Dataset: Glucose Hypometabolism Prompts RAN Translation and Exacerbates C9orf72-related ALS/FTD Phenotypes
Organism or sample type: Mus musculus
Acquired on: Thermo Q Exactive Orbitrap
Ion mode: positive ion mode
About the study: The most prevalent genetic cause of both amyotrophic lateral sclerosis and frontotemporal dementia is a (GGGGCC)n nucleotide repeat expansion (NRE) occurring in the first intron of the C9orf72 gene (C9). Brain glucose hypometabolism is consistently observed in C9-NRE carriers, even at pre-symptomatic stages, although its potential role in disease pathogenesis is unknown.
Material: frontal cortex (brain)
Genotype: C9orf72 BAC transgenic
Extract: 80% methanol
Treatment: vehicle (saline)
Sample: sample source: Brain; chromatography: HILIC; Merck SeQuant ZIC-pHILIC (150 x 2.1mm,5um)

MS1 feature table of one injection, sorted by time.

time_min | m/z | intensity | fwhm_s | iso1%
12.29 | 244.092 | 9.6e4 | 14 | -
12.29 | 422.034 | 8.6e4 | 21 | -
12.29 | 620.098 | 6.2e4 | 15 | -
12.29 | 291.154 | 4.4e4 | 6 | -
12.29 | 490.071 | 4.4e4 | 10 | -
12.29 | 956.132 | 3.8e4 | 5 | -
12.29 | 405.007 | 3.7e4 | 14 | -
12.29 | 652.050 | 3.0e4 | 9 | -
12.29 | 795.111 | 2.9e4 | 5 | -
12.29 | 776.080 | 2.6e4 | 6 | -
12.29 | 170.117 | 2.2e4 | 48 | -
12.31 | 371.035 | 2.2e5 | 11 | -
12.31 | 709.933 | 4.2e4 | 12 | -
12.31 | 273.147 | 4.2e4 | 6 | -
12.31 | 98.060 | 3.5e4 | 345 | -
12.31 | 697.099 | 3.5e4 | 7 | -
12.31 | 178.072 | 2.9e4 | 10 | -
12.33 | 233.041 | 8.3e4 | 11 | -
12.33 | 351.040 | 5.6e4 | 11 | -
12.35 | 249.053 | 4.0e5 | 12 | 12
12.35 | 203.048 | 4.1e4 | 10 | -
12.35 | 218.983 | 4.0e4 | 24 | -
12.35 | 579.071 | 3.3e4 | 6 | -
12.37 | 447.030 | 1.0e5 | 9 | -
12.37 | 706.062 | 8.7e4 | 9 | -
12.37 | 188.055 | 8.2e4 | 9 | -
12.37 | 255.063 | 7.5e4 | 10 | -
12.37 | 602.099 | 3.9e4 | 15 | -
12.37 | 666.928 | 3.4e4 | 6 | -
12.37 | 279.004 | 2.6e4 | 25 | -
12.37 | 266.086 | 2.3e4 | 39 | -
12.37 | 75.100 | 2.0e4 | 9 | -
12.39 | 126.055 | 3.4e5 | 386 | 7
12.39 | 168.065 | 3.1e5 | 10 | 10
12.39 | 296.097 | 5.6e4 | 37 | -
12.39 | 127.039 | 3.7e4 | 11 | -
12.39 | 213.159 | 3.2e4 | 330 | -
12.41 | 294.937 | 4.7e4 | 9 | -
12.41 | 147.983 | 4.2e4 | 20 | -
12.41 | 213.987 | 3.5e4 | 10 | -
12.41 | 316.960 | 3.4e4 | 11 | -
12.41 | 163.139 | 3.3e4 | 21 | -
12.41 | 132.081 | 2.7e4 | 37 | -
12.43 | 140.010 | 1.7e5 | 12 | -
12.43 | 487.114 | 1.2e5 | 12 | 22
12.43 | 116.010 | 1.2e5 | 11 | -
12.43 | 256.927 | 9.7e4 | 12 | -
12.43 | 196.960 | 9.1e4 | 11 | -
12.43 | 98.984 | 8.2e4 | 11 | -
12.43 | 311.963 | 4.8e4 | 7 | -
12.43 | 409.940 | 4.5e4 | 9 | -
12.43 | 392.913 | 4.1e4 | 10 | -
12.43 | 507.917 | 4.1e4 | 9 | -
12.43 | 103.955 | 3.6e4 | 23 | -
12.43 | 514.835 | 2.8e4 | 14 | -
12.43 | 414.895 | 2.6e4 | 19 | -
12.43 | 396.859 | 2.5e4 | 21 | -
12.45 | 213.015 | 3.7e5 | 12 | 6
12.45 | 231.026 | 3.7e5 | 14 | 6
12.45 | 433.885 | 3.2e5 | 15 | -
12.45 | 336.893 | 2.4e5 | 18 | -
12.45 | 253.007 | 2.2e5 | 15 | -
12.45 | 254.041 | 1.3e5 | 12 | -
12.45 | 248.087 | 1.1e5 | 15 | -
12.45 | 400.899 | 9.6e4 | 11 | -
12.45 | 450.924 | 4.8e4 | 11 | -
12.45 | 540.832 | 4.1e4 | 19 | -
12.45 | 573.818 | 3.8e4 | 18 | -
12.45 | 218.942 | 3.2e4 | 19 | -
12.45 | 414.882 | 3.2e4 | 27 | -
12.45 | 298.068 | 3.0e4 | 7 | -
12.45 | 654.767 | 2.8e4 | 20 | -
12.45 | 399.903 | 2.7e4 | 7 | -
12.45 | 263.027 | 2.7e4 | 28 | -
12.45 | 278.097 | 2.6e4 | 10 | -
12.45 | 370.958 | 2.5e4 | 9 | -
12.45 | 270.063 | 2.5e4 | 15 | -
12.45 | 357.932 | 2.5e4 | 15 | -
12.45 | 578.773 | 2.2e4 | 18 | -
12.45 | 352.947 | 2.2e4 | 6 | -
12.48 | 438.841 | 2.2e5 | 21 | -
12.48 | 97.028 | 1.7e5 | 12 | -
12.48 | 353.919 | 1.4e5 | 21 | -
12.48 | 292.078 | 5.3e4 | 12 | -
12.48 | 531.862 | 4.6e4 | 16 | -
12.48 | 116.052 | 3.7e4 | 18 | -
12.48 | 629.838 | 2.4e4 | 10 | -
12.48 | 308.104 | 2.4e4 | 10 | -
12.48 | 476.825 | 2.3e4 | 15 | -
12.48 | 430.860 | 2.1e4 | 20 | -
12.48 | 454.814 | 2.0e4 | 16 | -
12.50 | 112.050 | 1.8e5 | 30 | -
12.50 | 262.138 | 6.3e4 | 12 | -
12.50 | 304.078 | 3.5e4 | 18 | -
12.50 | 290.144 | 3.2e4 | 10 | -
12.50 | 195.005 | 3.1e4 | 12 | -
12.50 | 163.139 | 3.0e4 | 31 | -
12.50 | 556.791 | 2.0e4 | 10 | -
12.52 | 145.985 | 7.6e4 | 28 | -
12.52 | 260.052 | 7.0e4 | 13 | -
12.52 | 300.083 | 3.4e4 | 13 | -
12.52 | 260.010 | 3.0e4 | 23 | -
12.52 | 202.107 | 2.9e4 | 151 | -
12.52 | 304.160 | 2.4e4 | 7 | -
12.52 | 284.052 | 2.3e4 | 10 | -
12.52 | 300.982 | 2.3e4 | 13 | -
12.52 | 183.076 | 2.3e4 | 54 | -
12.52 | 537.164 | 2.1e4 | 35 | -
12.52 | 232.169 | 2.0e4 | 49 | -
12.54 | 243.025 | 2.9e5 | 14 | 7
12.54 | 416.871 | 5.5e4 | 20 | -
12.54 | 477.911 | 4.1e4 | 16 | -
12.54 | 301.151 | 2.5e4 | 12 | -
12.56 | 191.066 | 1.7e5 | 13 | -
12.56 | 176.961 | 5.5e4 | 18 | -
12.56 | 212.084 | 5.2e4 | 33 | -
12.56 | 263.051 | 5.0e4 | 10 | -
12.56 | 145.049 | 4.3e4 | 13 | -
12.58 | 291.129 | 3.3e5 | 11 | 12
12.58 | 278.062 | 1.1e5 | 15 | -
12.60 | 146.027 | 9.0e4 | 15 | -
12.60 | 283.018 | 8.1e4 | 17 | -
12.60 | 460.822 | 4.5e4 | 19 | -
12.60 | 276.107 | 3.5e4 | 15 | -
12.60 | 218.065 | 3.3e4 | 17 | -
12.60 | 338.900 | 2.4e4 | 24 | -
12.62 | 240.924 | 5.6e4 | 46 | -
12.62 | 286.067 | 4.4e4 | 10 | -
12.62 | 109.028 | 3.2e4 | 10 | -
12.62 | 322.088 | 2.6e4 | 13 | -
12.62 | 284.010 | 2.0e4 | 15 | -
12.64 | 562.153 | 1.8e5 | 13 | 24
12.64 | 446.104 | 2.7e4 | 11 | -
12.67 | 206.065 | 1.2e5 | 17 | -
12.67 | 484.115 | 5.5e4 | 13 | -
12.67 | 165.008 | 3.0e4 | 18 | -
12.67 | 87.063 | 2.4e4 | 19 | -
12.67 | 214.646 | 2.1e4 | 9 | -
12.67 | 370.252 | 2.0e4 | 12 | -
12.69 | 243.073 | 2.0e5 | 27 | -
12.69 | 163.125 | 3.2e4 | 32 | -
12.69 | 404.094 | 2.8e4 | 12 | -
12.69 | 323.089 | 2.1e4 | 13 | -
12.71 | 261.036 | 1.3e5 | 22 | -
12.71 | 358.874 | 7.9e4 | 37 | -
12.73 | 369.248 | 8.8e4 | 21 | -
12.73 | 352.099 | 2.1e4 | 8 | -
12.73 | 166.049 | 2.1e4 | 31 | -
12.73 | 143.126 | 2.0e4 | 107 | -
12.73 | 183.112 | 1.9e4 | 23 | -
12.75 | 237.015 | 2.6e5 | 10 | 8
12.75 | 313.028 | 1.7e5 | 12 | -
12.75 | 188.115 | 1.3e5 | 10 | -
12.75 | 113.071 | 1.0e5 | 373 | -
12.75 | 185.128 | 6.3e4 | 10 | -
12.75 | 179.128 | 5.6e4 | 23 | -
12.75 | 375.222 | 5.3e4 | 10 | -
12.75 | 212.104 | 4.3e4 | 44 | -
12.75 | 152.047 | 3.2e4 | 265 | -
12.75 | 348.139 | 2.8e4 | 6 | -
12.75 | 432.367 | 2.7e4 | 19 | -
12.75 | 132.081 | 2.7e4 | 28 | -
12.75 | 140.037 | 2.6e4 | 16 | -
12.75 | 132.071 | 2.6e4 | 60 | -
12.75 | 139.038 | 2.5e4 | 8 | -
12.75 | 300.191 | 2.3e4 | 15 | -
12.75 | 119.081 | 2.3e4 | 92 | -
12.75 | 191.010 | 2.2e4 | 6 | -
12.75 | 444.269 | 2.2e4 | 21 | -
12.77 | 219.004 | 3.8e5 | 10 | 8
12.77 | 316.078 | 2.7e5 | 12 | 11
12.77 | 308.074 | 1.9e5 | 12 | -
12.77 | 145.097 | 4.9e4 | 247 | -
12.77 | 233.914 | 4.3e4 | 43 | -
12.77 | 140.994 | 4.1e4 | 10 | -
12.77 | 459.114 | 2.7e4 | 10 | -
12.79 | 291.046 | 1.6e5 | 12 | -
12.79 | 290.062 | 1.2e5 | 12 | -
12.82 | 303.046 | 1.8e5 | 12 | 10
12.82 | 321.057 | 8.3e4 | 12 | -
12.86 | 357.248 | 9.2e4 | 18 | 20
12.86 | 76.075 | 3.8e4 | 28 | -
12.86 | 343.039 | 3.1e4 | 12 | -
12.86 | 158.921 | 2.5e4 | 35 | -
12.88 | 449.075 | 7.8e4 | 10 | -
12.88 | 304.174 | 4.3e4 | 373 | -
12.88 | 380.857 | 4.1e4 | 22 | -
12.88 | 304.078 | 2.8e4 | 9 | -
12.88 | 278.909 | 2.7e4 | 18 | -
12.88 | 219.169 | 2.5e4 | 12 | -
12.88 | 478.833 | 2.3e4 | 19 | -
12.88 | 418.841 | 2.3e4 | 17 | -
12.90 | 178.105 | 2.1e4 | 46 | -
12.92 | 186.016 | 2.6e4 | 6 | -
12.95 | 165.065 | 2.7e4 | 324 | -
12.95 | 300.890 | 2.3e4 | 19 | -
12.97 | 273.047 | 1.4e5 | 18 | -
12.97 | 262.906 | 4.2e4 | 19 | -
12.97 | 688.135 | 3.4e4 | 12 | -
12.97 | 295.029 | 2.7e4 | 14 | -
